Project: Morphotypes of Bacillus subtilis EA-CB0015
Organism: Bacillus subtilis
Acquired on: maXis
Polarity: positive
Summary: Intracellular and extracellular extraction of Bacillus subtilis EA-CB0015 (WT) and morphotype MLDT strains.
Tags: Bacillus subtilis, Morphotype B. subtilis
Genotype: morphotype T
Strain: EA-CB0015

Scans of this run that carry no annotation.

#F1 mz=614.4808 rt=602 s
mz | 109.068 | 124.088 | 154.057 | 195.096 | 209.121 | 218.112 | 224.095 | 232.113 | 257.047 | 275.149 | 281.138 | 309.981 | 311.126 | 324.160 | 359.024 | 405.239 | 409.267 | 428.197 | 549.446 | 557.518 | 612.480 | 614.484
I(rel) | 9 | 9 | 8 | 11 | 8 | 8 | 12 | 10 | 9 | 8 | 9 | 8 | 9 | 10 | 8 | 9 | 8 | 10 | 18 | 8 | 12 | 100

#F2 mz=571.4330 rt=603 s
mz | 175.074 | 182.086 | 193.084 | 193.129 | 197.076 | 237.130 | 255.047 | 319.147 | 335.143 | 393.303 | 471.279 | 471.346 | 472.347 | 473.350 | 486.264 | 486.309 | 486.363 | 487.374 | 530.434 | 568.444 | 569.445 | 571.432
I(rel) | 15 | 3 | 4 | 3 | 3 | 3 | 3 | 6 | 3 | 3 | 4 | 70 | 23 | 7 | 3 | 6 | 100 | 30 | 3 | 4 | 22 | 35

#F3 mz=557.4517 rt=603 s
mz | 107.086 | 164.083 | 165.094 | 174.154 | 203.019 | 207.101 | 221.114 | 222.173 | 231.126 | 243.068 | 261.076 | 268.020 | 289.188 | 291.176 | 311.165 | 319.031 | 344.974 | 345.238 | 401.196 | 456.228 | 501.399 | 557.454
I(rel) | 5 | 5 | 6 | 5 | 6 | 11 | 5 | 6 | 5 | 5 | 5 | 6 | 5 | 6 | 5 | 5 | 6 | 5 | 5 | 5 | 6 | 100

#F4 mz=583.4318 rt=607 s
mz | 121.105 | 149.099 | 174.981 | 181.121 | 187.071 | 193.090 | 209.118 | 235.097 | 257.035 | 257.223 | 280.261 | 282.280 | 282.307 | 300.286 | 483.346 | 485.367 | 500.369 | 506.396 | 518.468 | 529.385 | 581.288 | 583.440
I(rel) | 43 | 20 | 23 | 23 | 31 | 34 | 36 | 21 | 22 | 28 | 30 | 28 | 28 | 25 | 31 | 33 | 24 | 22 | 23 | 30 | 29 | 100

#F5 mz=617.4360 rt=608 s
mz | 200.861 | 216.128 | 228.976 | 254.248 | 332.953 | 333.131 | 362.185 | 475.364 | 475.989 | 531.367 | 539.996 | 540.029 | 549.451 | 550.449 | 558.011 | 559.387 | 573.375 | 614.490 | 615.456 | 615.565 | 615.584 | 615.795
I(rel) | 22 | 25 | 24 | 25 | 26 | 24 | 25 | 21 | 22 | 24 | 33 | 28 | 86 | 64 | 21 | 30 | 22 | 100 | 62 | 74 | 78 | 23

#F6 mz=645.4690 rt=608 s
mz | 101.029 | 193.009 | 195.103 | 213.087 | 223.099 | 251.127 | 269.137 | 295.149 | 437.328 | 438.330 | 487.340 | 499.339 | 514.363 | 515.367 | 521.418 | 543.400 | 544.319 | 544.401 | 545.401 | 642.534 | 643.452 | 645.471
I(rel) | 2 | 2 | 4 | 1 | 10 | 8 | 2 | 2 | 3 | 1 | 1 | 8 | 15 | 7 | 2 | 100 | 2 | 40 | 8 | 3 | 31 | 77

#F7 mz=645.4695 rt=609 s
mz | 123.082 | 153.062 | 195.104 | 205.088 | 223.096 | 251.123 | 252.133 | 291.123 | 475.377 | 487.336 | 499.339 | 500.342 | 514.360 | 515.361 | 516.364 | 543.285 | 543.399 | 544.404 | 545.401 | 546.410 | 643.451 | 645.469
I(rel) | 1 | 1 | 1 | 3 | 13 | 5 | 2 | 1 | 2 | 2 | 10 | 2 | 17 | 7 | 2 | 2 | 100 | 40 | 4 | 2 | 6 | 57

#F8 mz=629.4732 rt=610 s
mz | 181.072 | 193.087 | 195.114 | 209.073 | 221.115 | 271.117 | 303.117 | 341.157 | 355.071 | 360.028 | 363.285 | 393.292 | 486.380 | 487.359 | 527.394 | 563.466 | 573.404 | 585.446 | 586.444 | 626.400 | 627.456 | 629.473
I(rel) | 4 | 4 | 4 | 4 | 5 | 4 | 4 | 3 | 6 | 4 | 3 | 9 | 5 | 4 | 5 | 6 | 12 | 5 | 4 | 3 | 31 | 100

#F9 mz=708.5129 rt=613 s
mz | 125.087 | 175.038 | 438.191 | 439.203 | 440.177 | 440.208 | 495.263 | 496.267 | 497.270 | 517.469 | 551.327 | 552.256 | 552.330 | 553.333 | 585.450 | 607.279 | 607.387 | 608.392 | 609.395 | 663.450 | 664.455 | 665.469
I(rel) | 2 | 3 | 2 | 22 | 2 | 5 | 100 | 34 | 6 | 3 | 96 | 4 | 34 | 13 | 3 | 3 | 86 | 37 | 8 | 52 | 19 | 9

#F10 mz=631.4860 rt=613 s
mz | 135.116 | 161.096 | 184.985 | 197.081 | 203.108 | 219.145 | 223.099 | 249.137 | 275.191 | 343.187 | 445.160 | 499.374 | 500.375 | 563.464 | 573.400 | 574.411 | 585.429 | 603.428 | 628.557 | 629.474 | 629.558 | 631.493
I(rel) | 2 | 2 | 2 | 2 | 2 | 2 | 2 | 4 | 2 | 2 | 2 | 2 | 3 | 8 | 4 | 3 | 2 | 3 | 3 | 24 | 3 | 100

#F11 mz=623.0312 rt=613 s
mz | 207.102 | 247.929 | 255.056 | 281.139 | 311.948 | 333.945 | 349.956 | 351.957 | 354.943 | 391.968 | 393.972 | 413.975 | 415.977 | 455.989 | 475.999 | 477.986 | 494.003 | 540.004 | 541.010 | 558.014 | 559.021 | 623.033
I(rel) | 7 | 10 | 8 | 8 | 8 | 8 | 7 | 7 | 7 | 11 | 20 | 19 | 12 | 14 | 17 | 20 | 11 | 100 | 18 | 30 | 7 | 69

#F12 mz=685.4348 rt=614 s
mz | 685.435
I(rel) | 100

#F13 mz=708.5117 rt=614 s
mz | 363.166 | 383.142 | 439.201 | 440.206 | 495.264 | 496.267 | 497.271 | 551.326 | 552.329 | 553.332 | 607.389 | 608.393 | 609.397 | 663.452 | 664.456 | 665.454
I(rel) | 1 | 2 | 19 | 4 | 89 | 28 | 5 | 100 | 34 | 7 | 80 | 36 | 7 | 47 | 24 | 5

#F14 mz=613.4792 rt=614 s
mz | 123.040 | 150.105 | 176.062 | 189.056 | 361.194 | 362.201 | 391.309 | 392.306 | 543.431 | 544.433 | 557.415 | 558.420 | 559.397 | 570.449 | 585.444 | 613.478
I(rel) | 1 | 1 | 1 | 1 | 3 | 2 | 1 | 1 | 2 | 1 | 16 | 6 | 1 | 1 | 1 | 100

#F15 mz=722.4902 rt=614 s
mz | 383.140 | 439.200 | 440.206 | 495.264 | 496.268 | 497.270 | 551.327 | 552.330 | 553.333 | 607.389 | 608.393 | 609.398 | 663.452 | 664.457 | 665.461 | 685.435 | 686.438 | 703.447
I(rel) | 2 | 9 | 3 | 51 | 15 | 2 | 49 | 20 | 4 | 40 | 16 | 4 | 20 | 8 | 2 | 100 | 7 | 1

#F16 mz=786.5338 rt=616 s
mz | 122.102 | 123.094 | 124.089 | 125.085 | 126.083 | 439.199 | 495.264 | 496.270 | 551.326 | 552.331 | 553.327 | 607.391 | 608.396 | 609.401 | 663.449 | 664.458
I(rel) | 2 | 10 | 100 | 33 | 3 | 3 | 23 | 8 | 24 | 8 | 1 | 15 | 6 | 3 | 8 | 5

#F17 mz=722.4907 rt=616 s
mz | 383.141 | 439.201 | 440.204 | 495.264 | 496.267 | 497.270 | 551.327 | 552.330 | 553.335 | 607.390 | 608.394 | 609.395 | 663.454 | 664.457 | 665.459 | 685.435 | 686.438
I(rel) | 1 | 12 | 3 | 57 | 18 | 3 | 56 | 19 | 4 | 42 | 16 | 3 | 20 | 9 | 2 | 100 | 7

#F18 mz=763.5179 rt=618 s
mz | 97.078 | 98.075 | 100.118 | 101.075 | 102.131 | 104.069 | 175.154 | 216.978 | 221.123 | 225.020 | 226.958 | 341.140 | 379.208 | 483.290 | 495.273 | 500.223 | 552.325 | 563.458 | 607.385 | 650.293 | 663.461 | 665.311
I(rel) | 3 | 11 | 6 | 100 | 14 | 3 | 3 | 3 | 4 | 3 | 3 | 3 | 3 | 4 | 4 | 3 | 3 | 6 | 4 | 3 | 4 | 4

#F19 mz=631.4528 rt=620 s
mz | 111.080 | 111.120 | 139.075 | 164.015 | 218.151 | 223.095 | 271.938 | 275.117 | 285.247 | 307.217 | 425.283 | 489.400 | 524.178 | 527.444 | 546.383 | 563.464 | 564.467 | 565.458 | 591.038 | 622.040 | 629.442 | 629.594
I(rel) | 6 | 7 | 6 | 6 | 7 | 6 | 6 | 6 | 8 | 10 | 6 | 6 | 6 | 6 | 6 | 100 | 39 | 12 | 6 | 8 | 7 | 6

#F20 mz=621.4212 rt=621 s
mz | 135.008 | 224.981 | 237.109 | 248.983 | 288.931 | 289.946 | 293.128 | 307.149 | 311.950 | 331.952 | 353.950 | 393.967 | 413.964 | 415.971 | 455.987 | 457.986 | 475.994 | 477.983 | 540.006 | 558.012 | 563.458 | 564.460
I(rel) | 9 | 15 | 14 | 11 | 13 | 11 | 9 | 10 | 18 | 19 | 10 | 22 | 16 | 15 | 17 | 13 | 15 | 52 | 100 | 54 | 11 | 9

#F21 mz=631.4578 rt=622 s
mz | 95.088 | 193.085 | 209.080 | 211.092 | 221.118 | 229.048 | 284.994 | 295.099 | 299.271 | 313.135 | 373.011 | 387.278 | 459.397 | 529.403 | 563.467 | 564.472 | 565.448 | 565.480 | 567.438 | 622.031 | 628.454 | 629.477
I(rel) | 7 | 8 | 7 | 5 | 8 | 5 | 7 | 5 | 5 | 5 | 6 | 5 | 6 | 5 | 100 | 26 | 7 | 8 | 6 | 10 | 8 | 28

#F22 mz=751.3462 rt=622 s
mz | 101.079 | 111.123 | 137.066 | 195.007 | 198.973 | 205.045 | 223.056 | 275.025 | 281.090 | 364.169 | 455.210 | 496.265 | 551.333 | 571.945 | 583.436 | 584.434 | 585.437 | 608.387 | 685.436 | 686.430 | 691.560 | 749.509
I(rel) | 8 | 9 | 6 | 7 | 18 | 8 | 8 | 7 | 6 | 6 | 6 | 7 | 6 | 7 | 100 | 38 | 12 | 7 | 21 | 8 | 6 | 8

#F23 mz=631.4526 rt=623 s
mz | 117.093 | 137.098 | 137.139 | 161.014 | 179.179 | 188.074 | 213.149 | 215.136 | 299.252 | 300.073 | 307.231 | 308.801 | 311.119 | 359.027 | 531.362 | 559.426 | 563.459 | 564.462 | 565.464 | 622.024 | 628.291 | 629.472
I(rel) | 4 | 4 | 4 | 4 | 5 | 4 | 5 | 4 | 7 | 5 | 5 | 4 | 5 | 6 | 4 | 4 | 100 | 46 | 8 | 19 | 4 | 20

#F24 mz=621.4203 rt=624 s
mz | 125.991 | 247.933 | 289.944 | 291.938 | 331.949 | 351.956 | 353.953 | 393.973 | 413.974 | 415.968 | 455.990 | 475.992 | 477.006 | 477.993 | 540.005 | 540.996 | 558.020 | 563.457 | 572.429 | 617.508 | 618.510 | 619.467
I(rel) | 13 | 10 | 10 | 17 | 15 | 10 | 15 | 39 | 35 | 16 | 29 | 30 | 12 | 29 | 100 | 13 | 36 | 17 | 13 | 14 | 25 | 13

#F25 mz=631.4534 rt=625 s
mz | 109.104 | 184.950 | 205.041 | 209.086 | 239.123 | 281.137 | 285.237 | 307.145 | 308.224 | 313.276 | 321.161 | 335.262 | 463.209 | 531.364 | 532.369 | 558.489 | 563.383 | 563.461 | 564.465 | 565.468 | 622.017 | 629.453
I(rel) | 3 | 4 | 3 | 3 | 3 | 4 | 7 | 4 | 7 | 5 | 3 | 3 | 3 | 4 | 4 | 3 | 3 | 100 | 42 | 8 | 4 | 4

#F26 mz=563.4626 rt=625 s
mz | 95.056 | 97.092 | 124.088 | 179.104 | 191.110 | 203.100 | 208.104 | 255.120 | 257.186 | 265.105 | 277.179 | 281.298 | 282.289 | 283.295 | 295.148 | 310.312 | 559.516 | 560.520 | 561.369 | 561.449 | 561.524 | 563.464
I(rel) | 8 | 8 | 7 | 8 | 6 | 7 | 11 | 8 | 7 | 7 | 7 | 10 | 6 | 7 | 7 | 26 | 6 | 100 | 10 | 7 | 45 | 60

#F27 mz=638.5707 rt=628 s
mz | 95.094 | 109.059 | 141.059 | 149.094 | 181.126 | 184.887 | 191.106 | 205.160 | 209.117 | 219.992 | 237.113 | 247.170 | 249.181 | 277.178 | 282.278 | 291.157 | 297.145 | 310.303 | 517.455 | 518.464 | 519.470 | 520.454
I(rel) | 6 | 5 | 5 | 7 | 5 | 5 | 23 | 5 | 7 | 5 | 9 | 5 | 5 | 6 | 9 | 5 | 6 | 5 | 100 | 33 | 11 | 6

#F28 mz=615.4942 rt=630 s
mz | 102.098 | 107.080 | 181.083 | 219.095 | 232.106 | 245.116 | 247.137 | 317.168 | 361.196 | 363.211 | 455.385 | 456.387 | 457.393 | 501.345 | 539.421 | 541.384 | 542.390 | 556.401 | 559.513 | 587.456 | 613.479 | 615.495
I(rel) | 1 | 1 | 6 | 1 | 1 | 2 | 1 | 1 | 3 | 4 | 18 | 3 | 2 | 1 | 1 | 2 | 1 | 3 | 4 | 3 | 54 | 100

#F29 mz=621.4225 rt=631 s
mz | 109.036 | 235.100 | 287.943 | 289.947 | 318.991 | 331.961 | 332.941 | 393.976 | 413.977 | 415.967 | 416.966 | 455.979 | 475.989 | 477.990 | 540.002 | 541.003 | 558.018 | 559.512 | 560.520 | 561.525 | 563.482 | 618.500
I(rel) | 9 | 16 | 11 | 19 | 11 | 13 | 10 | 22 | 16 | 18 | 10 | 14 | 15 | 34 | 100 | 15 | 33 | 23 | 12 | 14 | 16 | 11

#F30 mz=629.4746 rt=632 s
mz | 112.080 | 222.106 | 251.115 | 282.267 | 283.120 | 285.072 | 329.155 | 473.390 | 474.386 | 539.443 | 559.524 | 560.508 | 563.467 | 569.451 | 570.456 | 585.478 | 586.482 | 587.459 | 587.495 | 613.467 | 614.470 | 629.478
I(rel) | 7 | 6 | 7 | 7 | 9 | 6 | 10 | 13 | 8 | 30 | 20 | 10 | 43 | 45 | 20 | 40 | 15 | 8 | 7 | 9 | 11 | 100

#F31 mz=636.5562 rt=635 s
mz | 121.098 | 123.041 | 137.100 | 149.099 | 165.092 | 166.094 | 187.147 | 191.109 | 193.080 | 199.146 | 211.098 | 212.099 | 229.159 | 237.112 | 247.170 | 275.165 | 293.188 | 517.461 | 518.471 | 577.486 | 578.481 | 633.484
I(rel) | 4 | 4 | 16 | 9 | 100 | 13 | 4 | 13 | 6 | 5 | 28 | 14 | 9 | 7 | 7 | 13 | 5 | 9 | 8 | 14 | 6 | 6

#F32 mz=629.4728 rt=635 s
mz | 104.997 | 143.006 | 177.011 | 180.106 | 181.088 | 211.097 | 216.021 | 263.156 | 282.167 | 399.197 | 457.246 | 539.439 | 540.428 | 544.369 | 559.526 | 563.453 | 564.459 | 585.485 | 586.491 | 614.487 | 627.402 | 629.473
I(rel) | 3 | 4 | 6 | 4 | 6 | 6 | 4 | 4 | 3 | 4 | 3 | 18 | 8 | 3 | 5 | 4 | 5 | 16 | 6 | 4 | 5 | 100

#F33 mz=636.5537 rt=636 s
mz | 109.097 | 136.122 | 163.070 | 165.091 | 166.101 | 177.090 | 187.149 | 191.110 | 194.087 | 205.125 | 209.117 | 211.093 | 223.095 | 229.161 | 237.107 | 238.120 | 247.164 | 249.108 | 275.163 | 293.166 | 517.459 | 577.484
I(rel) | 4 | 5 | 4 | 100 | 7 | 4 | 4 | 10 | 4 | 5 | 4 | 25 | 4 | 6 | 9 | 5 | 4 | 4 | 4 | 4 | 14 | 11

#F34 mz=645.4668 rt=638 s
mz | 140.070 | 164.042 | 169.089 | 184.955 | 193.186 | 213.156 | 221.114 | 299.119 | 299.255 | 312.203 | 313.274 | 321.229 | 367.183 | 389.251 | 543.364 | 577.346 | 577.480 | 578.480 | 579.487 | 580.485 | 643.492 | 643.604
I(rel) | 2 | 2 | 2 | 3 | 2 | 2 | 2 | 2 | 10 | 2 | 3 | 5 | 2 | 2 | 2 | 3 | 100 | 58 | 8 | 2 | 2 | 2

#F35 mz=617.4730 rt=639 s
mz | 172.112 | 177.012 | 181.086 | 235.097 | 246.112 | 261.137 | 306.136 | 339.171 | 365.189 | 366.194 | 456.385 | 516.422 | 529.388 | 540.026 | 541.395 | 557.413 | 559.349 | 587.453 | 614.484 | 615.393 | 615.490 | 617.474
I(rel) | 1 | 2 | 3 | 2 | 1 | 1 | 2 | 1 | 6 | 3 | 2 | 1 | 2 | 1 | 2 | 1 | 2 | 2 | 9 | 1 | 19 | 100

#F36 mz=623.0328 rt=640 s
mz | 177.092 | 204.975 | 247.932 | 290.928 | 311.944 | 331.923 | 331.946 | 333.956 | 351.967 | 393.972 | 409.239 | 413.966 | 414.958 | 415.975 | 455.984 | 475.983 | 477.937 | 477.990 | 540.001 | 541.008 | 558.013 | 621.410
I(rel) | 18 | 14 | 18 | 16 | 15 | 14 | 14 | 25 | 15 | 36 | 15 | 26 | 16 | 29 | 23 | 19 | 19 | 66 | 100 | 18 | 40 | 27

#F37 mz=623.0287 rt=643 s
mz | 125.992 | 163.073 | 195.061 | 228.906 | 265.101 | 269.939 | 289.944 | 329.952 | 333.947 | 373.966 | 393.939 | 393.981 | 413.984 | 415.967 | 455.993 | 475.985 | 477.982 | 481.371 | 540.005 | 558.027 | 621.378 | 623.034
I(rel) | 12 | 8 | 11 | 8 | 8 | 13 | 8 | 11 | 9 | 8 | 12 | 9 | 13 | 13 | 16 | 30 | 15 | 8 | 100 | 24 | 8 | 70

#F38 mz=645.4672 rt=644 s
mz | 195.079 | 234.104 | 237.104 | 299.257 | 313.269 | 317.189 | 321.236 | 331.091 | 527.366 | 528.372 | 532.942 | 573.393 | 577.413 | 577.478 | 578.484 | 579.495 | 586.456 | 629.478 | 630.471 | 643.514 | 643.554 | 643.593
I(rel) | 3 | 3 | 4 | 14 | 7 | 3 | 2 | 3 | 6 | 4 | 2 | 3 | 6 | 100 | 30 | 10 | 2 | 9 | 3 | 2 | 4 | 4

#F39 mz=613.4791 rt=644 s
mz | 109.106 | 139.116 | 195.104 | 245.115 | 253.141 | 299.256 | 313.166 | 313.270 | 335.257 | 361.192 | 362.212 | 368.227 | 455.379 | 457.316 | 487.406 | 519.461 | 526.282 | 527.363 | 528.374 | 528.453 | 585.446 | 613.477
I(rel) | 1 | 1 | 1 | 1 | 1 | 1 | 1 | 2 | 1 | 3 | 2 | 1 | 2 | 1 | 1 | 1 | 1 | 1 | 1 | 1 | 1 | 100

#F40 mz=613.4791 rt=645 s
mz | 123.043 | 361.197 | 362.193 | 455.387 | 527.367 | 585.449 | 613.480
I(rel) | 1 | 2 | 1 | 1 | 1 | 2 | 100

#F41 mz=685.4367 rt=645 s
mz | 115.967 | 151.116 | 164.105 | 169.051 | 181.000 | 192.141 | 193.085 | 198.083 | 203.033 | 209.078 | 245.155 | 277.020 | 295.179 | 308.162 | 325.126 | 381.205 | 517.451 | 604.484 | 615.485 | 615.518 | 683.640 | 685.442
I(rel) | 5 | 6 | 8 | 5 | 7 | 5 | 5 | 6 | 5 | 5 | 5 | 6 | 6 | 6 | 5 | 6 | 7 | 6 | 7 | 5 | 5 | 100

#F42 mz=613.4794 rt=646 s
mz | 209.077 | 245.114 | 311.140 | 311.303 | 317.160 | 337.202 | 361.197 | 362.204 | 363.217 | 527.375 | 541.434 | 557.373 | 585.451 | 613.478
I(rel) | 1 | 1 | 1 | 1 | 1 | 1 | 2 | 1 | 1 | 2 | 1 | 1 | 1 | 100

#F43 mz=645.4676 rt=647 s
mz | 123.084 | 137.061 | 141.099 | 220.109 | 222.068 | 299.260 | 307.118 | 313.271 | 341.169 | 407.208 | 527.372 | 528.375 | 571.369 | 573.418 | 577.381 | 577.479 | 578.486 | 579.185 | 579.490 | 597.447 | 629.477 | 643.517
I(rel) | 4 | 4 | 4 | 3 | 3 | 7 | 3 | 8 | 3 | 3 | 19 | 7 | 3 | 7 | 4 | 100 | 46 | 3 | 16 | 4 | 8 | 4

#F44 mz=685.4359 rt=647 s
mz | 132.989 | 136.089 | 137.103 | 149.114 | 159.051 | 165.058 | 195.007 | 197.075 | 269.103 | 279.149 | 292.150 | 295.118 | 301.192 | 309.155 | 315.153 | 407.198 | 517.457 | 557.245 | 613.476 | 683.366 | 683.636 | 685.436
I(rel) | 3 | 4 | 3 | 4 | 3 | 4 | 6 | 5 | 5 | 3 | 3 | 3 | 3 | 3 | 4 | 3 | 3 | 3 | 3 | 4 | 3 | 100

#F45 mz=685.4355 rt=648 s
mz | 132.984 | 137.132 | 153.052 | 163.073 | 165.100 | 186.988 | 209.046 | 231.069 | 239.157 | 255.057 | 315.174 | 355.161 | 384.920 | 427.351 | 552.344 | 614.460 | 615.486 | 616.499 | 682.579 | 683.106 | 683.368 | 685.432
I(rel) | 3 | 3 | 3 | 4 | 3 | 3 | 3 | 3 | 3 | 3 | 3 | 4 | 5 | 4 | 3 | 5 | 4 | 3 | 3 | 3 | 4 | 100

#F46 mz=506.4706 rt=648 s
mz | 141.094 | 191.105 | 194.053 | 209.081 | 223.081 | 237.107 | 246.218 | 275.157 | 279.143 | 289.970 | 319.100 | 322.250 | 323.139 | 378.307 | 422.770 | 434.378 | 435.378 | 436.394 | 438.192 | 447.230 | 504.364 | 506.472
I(rel) | 3 | 2 | 2 | 3 | 2 | 2 | 4 | 3 | 2 | 2 | 2 | 3 | 4 | 4 | 3 | 14 | 3 | 4 | 3 | 3 | 2 | 100

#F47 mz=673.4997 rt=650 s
mz | 164.007 | 167.108 | 175.037 | 197.080 | 206.098 | 209.086 | 221.113 | 224.101 | 296.163 | 385.148 | 403.248 | 438.174 | 509.461 | 556.472 | 627.463 | 628.459 | 629.412 | 629.469 | 631.482 | 669.590 | 671.507 | 673.505
I(rel) | 5 | 4 | 5 | 7 | 8 | 6 | 7 | 5 | 5 | 4 | 5 | 5 | 7 | 6 | 100 | 21 | 5 | 8 | 4 | 5 | 6 | 28

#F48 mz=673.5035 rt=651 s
mz | 120.968 | 123.040 | 171.126 | 172.116 | 229.203 | 233.079 | 252.130 | 253.103 | 301.218 | 315.175 | 513.359 | 537.421 | 570.411 | 599.457 | 627.454 | 628.468 | 629.434 | 629.470 | 630.405 | 631.486 | 671.503 | 673.498
I(rel) | 9 | 7 | 6 | 7 | 6 | 6 | 7 | 6 | 6 | 7 | 8 | 9 | 6 | 6 | 100 | 42 | 9 | 9 | 7 | 14 | 8 | 29

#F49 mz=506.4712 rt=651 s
mz | 135.082 | 162.052 | 205.092 | 207.176 | 223.093 | 238.042 | 245.094 | 251.088 | 263.089 | 285.132 | 317.085 | 319.160 | 364.299 | 371.097 | 403.321 | 404.211 | 434.374 | 435.370 | 438.176 | 448.271 | 503.427 | 506.470
I(rel) | 7 | 8 | 8 | 7 | 9 | 10 | 7 | 8 | 7 | 7 | 7 | 7 | 7 | 7 | 7 | 7 | 25 | 9 | 7 | 7 | 7 | 100

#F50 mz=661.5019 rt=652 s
mz | 123.045 | 178.122 | 197.078 | 211.090 | 283.260 | 309.284 | 311.150 | 320.189 | 336.208 | 337.160 | 379.173 | 409.221 | 495.255 | 551.328 | 577.455 | 577.481 | 591.493 | 592.506 | 593.505 | 607.381 | 659.515 | 661.500
I(rel) | 1 | 1 | 1 | 1 | 1 | 1 | 1 | 1 | 1 | 1 | 1 | 4 | 1 | 2 | 1 | 1 | 8 | 4 | 1 | 1 | 5 | 100

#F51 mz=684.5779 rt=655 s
mz | 120.970 | 137.097 | 155.069 | 158.961 | 163.023 | 175.042 | 177.124 | 183.063 | 197.077 | 211.095 | 211.131 | 216.924 | 217.040 | 245.085 | 286.990 | 325.128 | 327.969 | 453.306 | 453.351 | 615.503 | 616.494 | 684.588
I(rel) | 45 | 28 | 69 | 45 | 28 | 49 | 28 | 99 | 36 | 51 | 29 | 35 | 38 | 31 | 43 | 32 | 31 | 29 | 53 | 100 | 61 | 43

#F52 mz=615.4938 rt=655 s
mz | 103.021 | 122.060 | 124.095 | 133.086 | 153.048 | 163.075 | 173.018 | 197.063 | 209.072 | 223.059 | 223.082 | 236.997 | 261.100 | 303.225 | 314.990 | 319.070 | 379.162 | 457.343 | 473.385 | 613.384 | 613.477 | 615.495
I(rel) | 7 | 5 | 3 | 3 | 3 | 4 | 4 | 4 | 4 | 4 | 4 | 3 | 3 | 5 | 5 | 4 | 4 | 7 | 4 | 4 | 20 | 100

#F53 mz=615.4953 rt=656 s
mz | 137.051 | 137.118 | 167.083 | 181.083 | 219.094 | 219.134 | 240.040 | 247.128 | 321.135 | 323.151 | 343.226 | 359.171 | 363.173 | 385.182 | 397.161 | 428.100 | 429.333 | 457.366 | 472.386 | 613.463 | 613.545 | 615.495
I(rel) | 2 | 2 | 2 | 4 | 2 | 2 | 2 | 2 | 2 | 2 | 2 | 2 | 2 | 2 | 2 | 2 | 3 | 12 | 5 | 5 | 2 | 100

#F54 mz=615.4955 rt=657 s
mz | 158.963 | 174.052 | 197.075 | 216.872 | 223.094 | 283.268 | 293.161 | 301.158 | 363.207 | 389.244 | 429.350 | 443.336 | 457.367 | 471.378 | 501.339 | 529.380 | 542.400 | 559.428 | 571.485 | 588.466 | 613.483 | 615.494
I(rel) | 1 | 1 | 1 | 1 | 1 | 1 | 1 | 1 | 1 | 1 | 1 | 1 | 1 | 2 | 2 | 2 | 1 | 2 | 1 | 1 | 3 | 100

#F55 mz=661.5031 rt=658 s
mz | 193.090 | 277.148 | 361.208 | 409.210 | 477.167 | 495.279 | 517.381 | 518.400 | 519.385 | 545.415 | 546.419 | 557.414 | 575.429 | 591.490 | 592.503 | 593.507 | 594.505 | 631.499 | 659.356 | 659.406 | 659.522 | 661.503
I(rel) | 2 | 2 | 2 | 3 | 2 | 2 | 3 | 2 | 3 | 13 | 5 | 2 | 2 | 35 | 13 | 4 | 2 | 2 | 3 | 2 | 100 | 98

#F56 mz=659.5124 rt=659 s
mz | 151.041 | 165.052 | 234.078 | 299.260 | 319.184 | 321.228 | 407.240 | 409.226 | 517.382 | 545.417 | 546.419 | 557.412 | 587.501 | 588.551 | 591.376 | 591.493 | 592.499 | 593.500 | 615.471 | 631.488 | 656.607 | 659.521
I(rel) | 1 | 2 | 1 | 4 | 4 | 2 | 2 | 2 | 3 | 17 | 4 | 2 | 1 | 2 | 2 | 63 | 23 | 6 | 2 | 3 | 2 | 100

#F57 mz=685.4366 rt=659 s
mz | 95.089 | 123.045 | 127.072 | 135.096 | 143.075 | 179.106 | 181.084 | 197.083 | 221.122 | 237.105 | 253.112 | 267.099 | 319.009 | 382.147 | 472.397 | 491.441 | 517.465 | 615.406 | 615.492 | 616.496 | 617.510 | 685.432
I(rel) | 4 | 4 | 5 | 4 | 4 | 6 | 5 | 4 | 4 | 10 | 4 | 5 | 4 | 4 | 4 | 4 | 4 | 5 | 70 | 43 | 12 | 100

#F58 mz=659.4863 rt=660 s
mz | 121.063 | 211.101 | 293.136 | 293.242 | 299.260 | 300.264 | 319.186 | 321.238 | 349.273 | 407.227 | 517.387 | 545.362 | 545.415 | 546.415 | 547.428 | 590.341 | 590.481 | 591.496 | 592.502 | 593.496 | 631.489 | 657.504
I(rel) | 3 | 2 | 3 | 3 | 4 | 2 | 2 | 3 | 2 | 4 | 2 | 4 | 12 | 7 | 2 | 2 | 2 | 100 | 50 | 8 | 3 | 4

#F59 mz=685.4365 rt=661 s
mz | 113.141 | 124.945 | 149.054 | 195.007 | 222.972 | 223.087 | 249.178 | 256.100 | 256.247 | 263.127 | 265.132 | 269.152 | 323.142 | 327.075 | 341.162 | 473.348 | 498.258 | 529.366 | 615.499 | 616.476 | 682.561 | 685.436
I(rel) | 5 | 4 | 3 | 5 | 4 | 5 | 4 | 4 | 4 | 4 | 4 | 4 | 4 | 4 | 4 | 5 | 4 | 4 | 27 | 8 | 4 | 100

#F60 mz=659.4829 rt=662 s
mz | 167.065 | 209.078 | 262.209 | 263.122 | 299.259 | 305.127 | 321.254 | 327.144 | 327.279 | 327.305 | 341.272 | 407.171 | 460.355 | 517.384 | 545.420 | 591.381 | 591.494 | 592.499 | 593.505 | 656.475 | 656.615 | 657.535
I(rel) | 2 | 2 | 2 | 2 | 4 | 2 | 3 | 2 | 2 | 3 | 2 | 2 | 2 | 4 | 4 | 2 | 100 | 27 | 9 | 2 | 2 | 4

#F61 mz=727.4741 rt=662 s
mz | 132.105 | 137.058 | 161.018 | 162.051 | 164.010 | 193.087 | 195.004 | 195.073 | 231.053 | 253.106 | 299.154 | 299.252 | 343.230 | 405.222 | 591.493 | 592.492 | 593.493 | 647.414 | 685.433 | 686.439 | 687.394 | 687.441
I(rel) | 13 | 6 | 10 | 6 | 6 | 8 | 6 | 6 | 7 | 6 | 7 | 8 | 6 | 6 | 90 | 27 | 11 | 6 | 100 | 63 | 6 | 13

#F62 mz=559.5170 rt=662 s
mz | 100.116 | 151.144 | 158.945 | 175.115 | 176.034 | 181.089 | 185.020 | 198.985 | 212.968 | 265.105 | 286.992 | 303.164 | 311.150 | 323.136 | 338.026 | 369.107 | 389.299 | 439.193 | 468.389 | 557.436 | 557.919 | 559.511
I(rel) | 5 | 5 | 7 | 6 | 7 | 7 | 5 | 5 | 5 | 6 | 9 | 5 | 6 | 6 | 5 | 8 | 5 | 5 | 6 | 7 | 7 | 100

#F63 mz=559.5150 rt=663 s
mz | 151.073 | 197.065 | 202.919 | 203.028 | 209.052 | 215.067 | 239.122 | 253.143 | 254.980 | 263.158 | 277.228 | 289.156 | 293.986 | 299.096 | 393.141 | 457.407 | 481.249 | 486.454 | 556.406 | 556.445 | 557.446 | 559.515
I(rel) | 6 | 6 | 6 | 6 | 6 | 7 | 7 | 8 | 6 | 6 | 6 | 6 | 6 | 6 | 6 | 6 | 6 | 6 | 6 | 10 | 9 | 100
